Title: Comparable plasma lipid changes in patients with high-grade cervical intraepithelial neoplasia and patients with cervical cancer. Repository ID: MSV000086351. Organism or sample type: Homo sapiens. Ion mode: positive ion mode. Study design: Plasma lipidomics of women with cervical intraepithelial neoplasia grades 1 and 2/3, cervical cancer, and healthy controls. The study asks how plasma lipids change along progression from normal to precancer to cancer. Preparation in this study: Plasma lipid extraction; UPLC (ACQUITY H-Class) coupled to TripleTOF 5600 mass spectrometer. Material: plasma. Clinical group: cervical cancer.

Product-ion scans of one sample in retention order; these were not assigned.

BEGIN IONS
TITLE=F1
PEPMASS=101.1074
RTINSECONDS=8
54.9924 49
59.0612 196
59.0666 255
59.0731 98
82.9966 196
101.1069 999
101.1111 999
END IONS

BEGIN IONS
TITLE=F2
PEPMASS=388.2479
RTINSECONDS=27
105.0675 89
129.0495 178
177.1109 178
259.1838 178
355.0674 178
371.0905 178
371.2212 731
371.2348 909
371.3110 464
371.3219 357
371.3273 357
388.2435 999
END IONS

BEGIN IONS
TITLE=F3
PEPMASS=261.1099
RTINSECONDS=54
59.0613 57
59.0765 57
144.9349 57
160.0341 57
175.0935 57
183.1370 57
185.1463 57
187.1452 57
198.8842 57
200.9718 114
201.0179 57
261.1071 822
261.1117 999
END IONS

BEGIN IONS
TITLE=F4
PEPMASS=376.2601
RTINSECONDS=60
60.0568 40
247.1037 40
247.1437 40
256.9591 40
285.1303 40
292.2021 40
293.1884 40
295.1294 40
299.2115 40
315.9985 40
318.1269 40
320.1815 40
331.9450 40
332.1973 40
376.2546 870
376.2656 999
END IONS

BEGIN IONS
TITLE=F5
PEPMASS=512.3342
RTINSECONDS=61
104.1109 38
113.1311 38
186.0914 38
408.1042 38
430.2372 38
446.0919 38
450.7983 38
451.9570 38
454.3511 38
454.3902 38
463.3640 38
468.8914 38
485.7853 38
490.8370 38
512.3310 999
512.3406 691
END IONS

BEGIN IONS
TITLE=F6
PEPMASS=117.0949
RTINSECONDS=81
59.0459 244
59.0590 244
59.0633 999
72.0413 244
72.0485 487
73.8781 487
74.0956 487
74.8736 244
75.0975 487
75.1036 999
75.1061 756
98.9741 756
98.9924 244
117.0963 487
END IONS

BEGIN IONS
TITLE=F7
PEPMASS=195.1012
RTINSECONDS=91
89.0551 322
89.0604 645
116.9741 322
119.0878 322
125.0979 322
133.0833 645
177.0918 999
END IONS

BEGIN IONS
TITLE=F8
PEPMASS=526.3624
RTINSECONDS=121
227.1933 196
468.3041 999
468.3102 803
509.3770 392
509.3994 803
END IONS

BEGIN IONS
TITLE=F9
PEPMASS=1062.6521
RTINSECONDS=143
520.3214 83
520.3407 128
1062.6429 999
1062.6569 962
1062.6660 904
END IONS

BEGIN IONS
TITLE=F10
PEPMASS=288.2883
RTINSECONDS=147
71.0829 36
159.1398 72
213.1610 72
271.2399 72
271.2561 221
271.2608 333
271.2701 148
288.2861 999
END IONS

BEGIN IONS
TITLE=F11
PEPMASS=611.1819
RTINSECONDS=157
204.1488 57
280.2345 114
576.4640 114
594.4800 176
609.2842 119
611.1829 999
END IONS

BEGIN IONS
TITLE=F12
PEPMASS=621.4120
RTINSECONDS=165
104.1066 55
559.2037 130
562.1578 130
621.4047 574
621.4188 999
END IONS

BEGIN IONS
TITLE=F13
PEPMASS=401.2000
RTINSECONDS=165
59.0701 54
59.0767 54
103.1344 54
121.0994 54
280.8382 54
292.1227 54
293.2419 54
294.9792 54
295.1928 54
299.1776 54
300.1656 54
301.1505 54
319.2142 54
401.1946 999
401.2031 554
END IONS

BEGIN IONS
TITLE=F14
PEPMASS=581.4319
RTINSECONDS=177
184.0768 130
523.3394 195
523.3524 597
523.3621 792
523.3685 532
581.4248 999
581.4316 921
END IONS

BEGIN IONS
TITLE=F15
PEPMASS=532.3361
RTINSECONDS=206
250.2519 48
255.0196 48
309.2263 48
329.2195 48
337.3158 48
380.2502 48
410.7109 48
435.3717 48
447.1960 48
469.3130 48
473.2452 48
473.2606 97
474.2293 48
474.2785 48
510.3334 48
532.3369 999
END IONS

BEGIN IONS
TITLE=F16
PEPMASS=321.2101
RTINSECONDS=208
111.1111 37
113.1248 37
192.9608 37
215.9546 37
220.0999 37
238.0617 37
238.1118 37
238.1511 37
258.9832 37
260.1578 37
260.9560 37
321.2087 999
END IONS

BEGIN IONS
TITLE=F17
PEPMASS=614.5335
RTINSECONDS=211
281.2475 500
317.2579 999
317.2655 999
579.4973 500
597.5016 865
597.5154 743
597.5223 621
614.5268 999
614.5373 621
END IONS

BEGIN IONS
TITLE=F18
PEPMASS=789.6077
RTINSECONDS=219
168.9448 31
402.3610 31
593.3815 31
609.9120 31
621.9391 31
635.4648 31
665.8846 31
726.4373 31
727.7365 31
727.9194 31
729.3458 31
789.5969 420
789.6049 999
END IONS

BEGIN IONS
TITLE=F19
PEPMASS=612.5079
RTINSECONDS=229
297.2452 136
315.2534 180
577.4761 180
577.4828 180
595.4836 449
595.4905 541
612.5048 638
612.5118 999
END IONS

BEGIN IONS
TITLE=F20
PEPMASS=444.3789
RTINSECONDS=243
59.0646 329
278.1804 13
292.2769 13
295.2458 13
298.2834 13
309.3081 13
390.3866 26
408.3917 40
444.3797 999
END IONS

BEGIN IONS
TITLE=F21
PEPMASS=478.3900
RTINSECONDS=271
59.0622 37
88.1122 490
88.1148 490
88.1175 470
88.1215 94
461.3123 36
478.3917 999
END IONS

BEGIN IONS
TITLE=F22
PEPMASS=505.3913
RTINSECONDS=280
221.1345 69
362.2269 106
496.8611 175
496.8674 244
496.8737 350
496.8800 244
496.8926 106
497.3714 141
505.3913 999
END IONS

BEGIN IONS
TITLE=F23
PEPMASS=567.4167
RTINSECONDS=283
59.0645 54
363.2553 109
549.3904 168
550.0033 54
550.4474 54
565.5997 54
565.6334 54
567.4090 999
567.4224 500
END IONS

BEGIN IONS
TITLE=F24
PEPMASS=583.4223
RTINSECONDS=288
59.0689 51
88.1256 51
117.1163 51
357.2984 51
402.8965 51
414.7863 51
473.3459 51
479.8542 51
502.4128 51
521.2456 51
530.2810 51
538.8429 51
539.1250 51
539.8667 51
539.9356 51
541.1806 51
583.4178 999
583.4247 999
END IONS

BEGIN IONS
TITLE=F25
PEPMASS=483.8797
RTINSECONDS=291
59.0654 54
340.1939 109
340.7075 109
475.3553 168
475.3676 168
483.8830 999
END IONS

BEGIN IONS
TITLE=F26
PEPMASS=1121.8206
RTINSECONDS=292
729.6809 56
1006.7682 56
1017.7005 56
1017.9349 56
1038.6854 56
1051.7632 56
1053.9867 56
1057.7238 56
1059.8110 56
1059.9214 56
1121.8120 886
1121.8263 999
END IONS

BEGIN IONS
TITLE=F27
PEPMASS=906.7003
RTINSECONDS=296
198.2228 40
800.7242 40
817.5233 40
833.2075 40
906.7069 999
END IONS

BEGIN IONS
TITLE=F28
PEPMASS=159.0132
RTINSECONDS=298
54.9872 40
88.0273 84
98.9741 999
98.9770 751
98.9840 248
99.0163 80
113.0647 44
114.0690 80
END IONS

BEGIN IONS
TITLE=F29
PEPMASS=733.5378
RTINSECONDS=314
418.2152 44
582.1088 44
595.7516 44
612.1891 44
631.6879 44
640.2714 44
645.4586 44
645.5269 44
659.3380 44
667.4421 44
671.8259 44
733.5413 999
END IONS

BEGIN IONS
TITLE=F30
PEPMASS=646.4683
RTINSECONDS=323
125.1340 196
184.0706 196
187.0036 196
482.8581 196
498.8187 196
498.8691 196
500.7233 196
511.2716 196
542.8749 196
564.7523 196
584.8353 196
584.9447 196
586.9283 196
646.4674 999
END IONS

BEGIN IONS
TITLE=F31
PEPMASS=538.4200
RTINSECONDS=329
281.0557 115
283.0560 115
417.0400 115
505.1025 293
521.1268 115
529.8522 121
538.4139 999
538.4205 936
538.4270 821
END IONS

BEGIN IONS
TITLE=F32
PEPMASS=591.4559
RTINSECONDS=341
441.8964 49
458.9850 49
487.1276 49
508.8056 49
508.9044 49
517.5209 49
528.0229 49
539.4178 49
547.1965 49
547.9702 49
591.4490 299
591.4627 999
END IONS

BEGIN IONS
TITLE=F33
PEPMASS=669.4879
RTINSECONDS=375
59.0635 48
609.3932 48
610.3911 48
610.4120 96
625.8716 48
627.2650 48
669.4854 999
END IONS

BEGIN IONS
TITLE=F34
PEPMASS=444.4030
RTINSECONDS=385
185.1115 401
185.1154 348
185.1211 201
297.2401 152
315.2531 401
427.3548 152
427.3636 401
427.3723 999
427.3782 700
427.3869 548
427.3928 500
444.3978 548
444.4038 548
END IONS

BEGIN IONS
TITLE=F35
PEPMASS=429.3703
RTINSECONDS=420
165.0867 95
219.1348 27
429.3699 999
429.3758 728
END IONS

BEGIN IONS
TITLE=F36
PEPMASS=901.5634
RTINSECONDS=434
623.5048 311
624.4894 372
624.4965 372
624.5071 432
624.5212 372
884.5051 250
884.5135 372
884.5220 372
884.5388 560
884.5472 500
884.5598 500
901.5628 999
901.5755 505
END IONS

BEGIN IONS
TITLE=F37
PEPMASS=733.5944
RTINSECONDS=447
675.5009 125
675.5082 210
675.5192 794
675.5266 838
675.5375 834
675.5486 798
675.5596 999
675.5670 419
733.5877 495
733.5992 411
END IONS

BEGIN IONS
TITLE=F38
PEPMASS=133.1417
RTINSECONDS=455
67.0580 54
86.0935 54
87.0980 54
87.1006 168
87.1059 109
87.1165 54
88.0208 54
115.0627 54
115.1340 54
131.0860 54
133.1387 500
133.1420 999
END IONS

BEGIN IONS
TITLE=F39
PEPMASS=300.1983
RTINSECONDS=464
89.0646 92
133.0834 143
177.1145 92
283.0824 97
283.1680 569
283.1727 999
283.1775 666
283.1822 527
283.2631 92
300.1949 518
300.1998 615
END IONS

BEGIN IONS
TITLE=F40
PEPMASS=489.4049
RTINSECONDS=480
59.0601 138
59.0667 44
211.1048 44
240.1589 44
269.0053 44
303.1883 44
317.1041 44
321.2209 44
328.2787 44
334.2240 44
342.3133 44
385.0169 44
416.3674 44
431.3414 89
489.3996 591
489.4059 999
489.4121 497
END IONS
